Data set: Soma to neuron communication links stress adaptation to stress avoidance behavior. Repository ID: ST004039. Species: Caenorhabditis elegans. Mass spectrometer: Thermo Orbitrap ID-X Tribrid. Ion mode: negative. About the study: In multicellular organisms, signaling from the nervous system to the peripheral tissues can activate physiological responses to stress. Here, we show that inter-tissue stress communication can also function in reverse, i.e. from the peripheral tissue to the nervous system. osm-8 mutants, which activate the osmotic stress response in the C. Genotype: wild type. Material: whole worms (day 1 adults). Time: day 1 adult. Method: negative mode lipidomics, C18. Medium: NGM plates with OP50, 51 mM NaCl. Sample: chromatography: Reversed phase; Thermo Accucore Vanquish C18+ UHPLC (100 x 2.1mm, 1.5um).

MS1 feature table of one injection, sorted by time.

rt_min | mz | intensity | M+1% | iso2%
16.36 | 376.1690 | 6.2e4 | - | -
16.36 | 474.2862 | 5.7e4 | - | -
16.36 | 425.2904 | 5.6e4 | - | -
16.36 | 385.1500 | 5.5e4 | - | -
16.36 | 311.1134 | 5.3e4 | - | -
16.36 | 376.2055 | 4.7e4 | - | -
16.36 | 535.3122 | 4.6e4 | - | -
16.36 | 479.2492 | 4.6e4 | - | -
16.39 | 808.5847 | 4.7e5 | 54 | -
16.39 | 1460.1423 | 3.7e5 | 83 | -
16.39 | 397.2226 | 7.2e4 | - | -
16.39 | 393.2125 | 5.6e4 | - | -
16.39 | 906.5800 | 5.3e4 | - | -
16.39 | 455.3373 | 5.0e4 | - | -
16.39 | 455.3737 | 4.9e4 | - | -
16.41 | 798.5618 | 4.6e5 | 58 | -
16.41 | 759.6006 | 2.6e5 | 50 | -
16.41 | 1434.1266 | 2.0e5 | - | -
16.41 | 942.6395 | 1.0e5 | - | -
16.41 | 299.2226 | 8.5e4 | - | -
16.41 | 551.2705 | 4.6e4 | - | -
16.44 | 585.5095 | 3.1e5 | - | -
16.44 | 846.6771 | 2.0e5 | - | -
16.44 | 700.6087 | 1.4e5 | - | -
16.44 | 914.6449 | 6.5e4 | - | -
16.46 | 727.6087 | 3.4e5 | - | -
16.46 | 981.7104 | 1.3e5 | - | -
16.46 | 365.2669 | 1.1e5 | - | -
16.46 | 332.1430 | 6.6e4 | - | -
16.49 | 689.5353 | 2.3e5 | 46 | -
16.49 | 694.5979 | 1.1e5 | - | -
16.52 | 828.6556 | 3.4e5 | 53 | -
16.52 | 656.5831 | 2.1e5 | - | -
16.52 | 744.5610 | 7.3e4 | - | -
16.52 | 432.9530 | 6.4e4 | - | -
16.54 | 671.6028 | 4.9e5 | 25 | -
16.54 | 641.5467 | 3.3e5 | - | -
16.54 | 1488.1366 | 2.2e5 | 95 | 55
16.54 | 1472.1409 | 2.0e5 | 107 | -
16.54 | 627.5200 | 1.2e5 | - | -
16.54 | 357.2642 | 4.9e4 | - | -
16.57 | 754.6183 | 4.0e5 | 61 | -
16.57 | 728.5934 | 3.7e5 | 69 | 80
16.57 | 654.5675 | 3.5e5 | 45 | -
16.57 | 313.0782 | 2.5e5 | - | -
16.57 | 750.5864 | 2.3e5 | 45 | -
16.57 | 684.5771 | 1.5e5 | - | -
16.57 | 740.6040 | 1.5e5 | - | -
16.57 | 697.5727 | 1.5e5 | - | -
16.57 | 758.5225 | 1.3e5 | - | -
16.57 | 840.6546 | 8.7e4 | - | -
16.57 | 360.1741 | 6.8e4 | - | -
16.57 | 485.2750 | 5.2e4 | - | -
16.59 | 702.5426 | 3.1e5 | - | -
16.59 | 768.6346 | 2.0e5 | - | -
16.59 | 742.6220 | 1.7e5 | - | -
16.59 | 766.6191 | 1.3e5 | - | -
16.59 | 848.6368 | 1.1e5 | - | -
16.59 | 738.5881 | 1.1e5 | - | -
16.59 | 796.6301 | 9.8e4 | - | -
16.59 | 905.5203 | 8.2e4 | - | -
16.59 | 824.6602 | 8.1e4 | - | -
16.59 | 391.2331 | 7.7e4 | - | -
16.59 | 557.3327 | 5.8e4 | - | -
16.62 | 791.5542 | 2.3e5 | 36 | -
16.62 | 1480.1083 | 2.0e5 | 111 | 55
16.62 | 668.5110 | 1.8e5 | - | -
16.62 | 641.4910 | 7.8e4 | - | -
16.62 | 289.0927 | 7.4e4 | - | -
16.62 | 587.3069 | 5.9e4 | - | -
16.64 | 741.6236 | 1.8e5 | - | -
16.64 | 387.2383 | 7.8e4 | - | -
16.64 | 397.1863 | 6.5e4 | - | -
16.64 | 595.5417 | 6.0e4 | - | -
16.64 | 474.2423 | 5.4e4 | - | -
16.67 | 709.5979 | 4.2e5 | - | -
16.67 | 814.6401 | 2.1e5 | - | -
16.67 | 732.5991 | 1.8e5 | - | -
16.67 | 856.6860 | 1.1e5 | - | -
16.67 | 770.6144 | 1.0e5 | - | -
16.67 | 863.6848 | 9.3e4 | - | -
16.67 | 491.2857 | 9.2e4 | - | -
16.67 | 365.2672 | 7.8e4 | - | -
16.67 | 463.2544 | 7.0e4 | - | -
16.67 | 521.2600 | 6.7e4 | - | -
16.67 | 332.1430 | 6.2e4 | - | -
16.67 | 810.6460 | 5.6e4 | - | -
16.67 | 441.2125 | 5.4e4 | - | -
16.67 | 501.2336 | 5.1e4 | - | -
16.69 | 927.6766 | 2.6e5 | 60 | -
16.69 | 686.5934 | 2.5e5 | - | -
16.69 | 800.6603 | 2.4e5 | - | -
16.69 | 716.6038 | 2.2e5 | - | -
16.69 | 790.5471 | 1.6e5 | - | -
16.69 | 277.1806 | 1.0e5 | - | -
16.69 | 471.2595 | 7.2e4 | - | -
16.69 | 375.2384 | 6.8e4 | - | -
16.69 | 487.2908 | 5.9e4 | - | -
16.69 | 294.1789 | 5.1e4 | - | -
16.69 | 515.3219 | 5.0e4 | - | -
16.72 | 878.6989 | 4.2e5 | 31 | -
16.72 | 743.6397 | 3.7e5 | - | -
16.72 | 664.5880 | 3.5e5 | 47 | -
16.72 | 639.5202 | 2.9e5 | 33 | -
16.72 | 808.5851 | 1.7e5 | - | -
16.72 | 626.5471 | 1.5e5 | - | -
16.72 | 901.6713 | 8.1e4 | - | -
16.72 | 399.1656 | 6.8e4 | - | -
16.72 | 727.6088 | 6.6e4 | - | -
16.72 | 455.3374 | 5.7e4 | - | -
16.72 | 485.2388 | 5.7e4 | - | -
16.72 | 300.1531 | 5.3e4 | - | -
16.74 | 840.5724 | 2.1e5 | - | -
16.74 | 292.1916 | 8.7e4 | - | -
16.74 | 531.3170 | 6.7e4 | - | -
16.74 | 573.2912 | 5.6e4 | - | -
16.74 | 427.3061 | 5.5e4 | - | -
16.74 | 360.1741 | 5.3e4 | - | -
16.74 | 591.3019 | 5.0e4 | - | -
16.77 | 907.7107 | 1.8e5 | 53 | -
16.77 | 694.5986 | 1.3e5 | - | -
16.77 | 1373.1723 | 1.2e5 | - | -
16.77 | 836.5774 | 1.0e5 | - | -
16.77 | 940.6683 | 1.0e5 | - | -
16.77 | 820.5335 | 9.7e4 | - | -
16.77 | 261.1341 | 7.6e4 | - | -
16.77 | 283.2277 | 7.5e4 | - | -
16.77 | 281.1393 | 6.6e4 | - | -
16.77 | 441.2852 | 6.3e4 | - | -
16.77 | 355.2485 | 6.0e4 | - | -
16.77 | 471.2959 | 5.9e4 | - | -
16.77 | 340.2933 | 5.9e4 | - | -
16.77 | 577.2858 | 5.6e4 | - | -
16.77 | 309.2797 | 5.5e4 | - | -
16.77 | 561.3276 | 5.2e4 | - | -
16.77 | 341.2693 | 5.2e4 | - | -
16.77 | 349.1863 | 4.8e4 | - | -
16.77 | 485.3114 | 4.7e4 | - | -
16.77 | 491.2130 | 4.6e4 | - | -
16.77 | 388.2053 | 4.6e4 | - | -
16.80 | 703.5513 | 4.5e5 | - | -
16.80 | 704.5582 | 3.7e5 | 38 | -
16.80 | 1486.1562 | 2.9e5 | 70 | 41
16.80 | 861.6403 | 2.9e5 | - | -
16.80 | 1490.1521 | 2.6e5 | 101 | -
16.80 | 862.6438 | 2.5e5 | - | -
16.80 | 834.6215 | 2.5e5 | 59 | -
16.80 | 561.2913 | 6.8e4 | - | -
16.80 | 399.2747 | 6.7e4 | - | -
16.80 | 418.2158 | 6.6e4 | - | -
16.80 | 413.3268 | 6.5e4 | - | -
16.80 | 575.3435 | 6.3e4 | - | -
16.80 | 654.5389 | 6.1e4 | - | -
16.80 | 441.3217 | 5.7e4 | - | -
16.80 | 466.3098 | 5.7e4 | - | -
16.80 | 405.2488 | 5.4e4 | - | -
16.80 | 531.2441 | 4.6e4 | - | -
16.82 | 874.6527 | 4.8e5 | 54 | 16
16.82 | 608.5617 | 4.3e5 | - | -
16.82 | 793.5699 | 1.7e5 | - | -
16.82 | 1484.1387 | 1.2e5 | 88 | -
16.82 | 726.6242 | 9.4e4 | - | -
16.82 | 371.2798 | 7.4e4 | - | -
16.82 | 529.3015 | 7.4e4 | - | -
16.82 | 559.3119 | 6.7e4 | - | -
16.82 | 305.1240 | 4.7e4 | - | -
16.85 | 848.6371 | 2.4e5 | 69 | -
16.85 | 425.3267 | 6.7e4 | - | -
16.85 | 397.3318 | 6.1e4 | - | -
16.85 | 431.2645 | 5.6e4 | - | -
16.87 | 375.2020 | 2.0e5 | - | -
16.87 | 477.2701 | 1.5e5 | - | -
16.87 | 310.2022 | 1.2e5 | - | -
16.87 | 347.1343 | 8.4e4 | - | -
16.87 | 878.6592 | 8.1e4 | - | -
16.87 | 475.2906 | 7.7e4 | - | -
16.87 | 441.2489 | 6.6e4 | - | -
16.87 | 451.2181 | 5.9e4 | - | -
16.87 | 369.1550 | 5.6e4 | - | -
16.87 | 423.4204 | 5.2e4 | - | -
16.87 | 459.2959 | 5.0e4 | - | -
16.87 | 589.3229 | 4.9e4 | - | -
16.87 | 369.2278 | 4.8e4 | - | -
16.87 | 429.1761 | 4.7e4 | - | -
16.87 | 341.1237 | 4.5e4 | - | -
16.90 | 796.5849 | 3.8e5 | 57 | -
16.90 | 957.6868 | 3.1e5 | 50 | -
16.90 | 740.6405 | 1.6e5 | - | -
16.90 | 912.6685 | 8.0e4 | 48 | -
16.90 | 465.2337 | 6.1e4 | - | -
16.90 | 535.3120 | 5.4e4 | - | -
16.90 | 447.1867 | 5.4e4 | - | -
16.90 | 353.1601 | 5.0e4 | - | -
16.90 | 393.2125 | 4.8e4 | - | -
16.92 | 782.6057 | 1.7e5 | - | -
16.92 | 801.6460 | 1.3e5 | 52 | -
16.92 | 866.5882 | 1.0e5 | - | -
16.92 | 341.2329 | 1.0e5 | - | -
16.92 | 395.1917 | 6.4e4 | - | -
16.92 | 335.1710 | 5.8e4 | - | -
